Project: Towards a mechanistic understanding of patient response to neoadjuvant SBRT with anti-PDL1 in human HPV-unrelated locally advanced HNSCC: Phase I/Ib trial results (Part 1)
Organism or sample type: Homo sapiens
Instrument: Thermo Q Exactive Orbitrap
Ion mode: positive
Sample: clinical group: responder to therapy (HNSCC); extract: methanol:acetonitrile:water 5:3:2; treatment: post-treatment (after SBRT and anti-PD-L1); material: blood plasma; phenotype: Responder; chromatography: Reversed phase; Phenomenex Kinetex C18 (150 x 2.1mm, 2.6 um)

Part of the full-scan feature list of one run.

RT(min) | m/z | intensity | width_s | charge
1.74 | 167.998 | 1.0e5 | 3 | -
1.74 | 217.107 | 9.1e4 | 3 | -
1.74 | 226.165 | 8.6e4 | 2 | -
1.74 | 173.078 | 8.5e4 | 2 | -
1.74 | 158.096 | 8.4e4 | 1 | -
1.74 | 97.992 | 8.4e4 | 3 | -
1.74 | 143.107 | 8.3e4 | 4 | -
1.74 | 241.104 | 7.2e4 | 2 | -
1.74 | 174.112 | 7.0e4 | 3 | -
1.74 | 141.055 | 7.0e4 | 4 | -
1.74 | 164.067 | 6.9e4 | 2 | -
1.74 | 121.065 | 6.9e4 | 2 | -
1.74 | 127.112 | 6.4e4 | 4 | -
1.74 | 196.154 | 6.0e4 | 1 | -
1.74 | 214.122 | 5.9e4 | 7 | -
1.74 | 141.983 | 5.9e4 | 2 | -
1.74 | 227.982 | 5.9e4 | 9 | -
1.74 | 199.180 | 5.5e4 | 32 | -
1.74 | 85.066 | 5.5e4 | 4 | -
1.74 | 190.993 | 5.3e4 | 1 | -
1.74 | 165.091 | 4.8e4 | 6 | -
1.74 | 263.149 | 4.8e4 | 4 | -
1.74 | 111.985 | 4.2e4 | 1 | -
1.74 | 224.011 | 4.1e4 | 1 | -
1.75 | 372.186 | 3.5e5 | 1 | -
1.75 | 202.107 | 3.1e5 | 2 | -
1.75 | 402.233 | 2.8e5 | 1 | -
1.75 | 151.035 | 2.7e5 | 2 | -
1.75 | 245.099 | 2.5e5 | 2 | -
1.75 | 125.986 | 2.5e5 | 2 | -
1.75 | 102.128 | 2.1e5 | 6 | -
1.75 | 486.864 | 2.1e5 | 2 | -
1.75 | 251.052 | 1.9e5 | 1 | -
1.75 | 156.991 | 1.8e5 | 3 | -
1.75 | 183.065 | 1.7e5 | 2 | -
1.75 | 139.988 | 1.6e5 | 2 | -
1.75 | 69.046 | 1.6e5 | 3 | -
1.75 | 153.127 | 1.5e5 | 2 | -
1.75 | 172.956 | 1.5e5 | 2 | -
1.75 | 81.521 | 1.5e5 | 4 | -
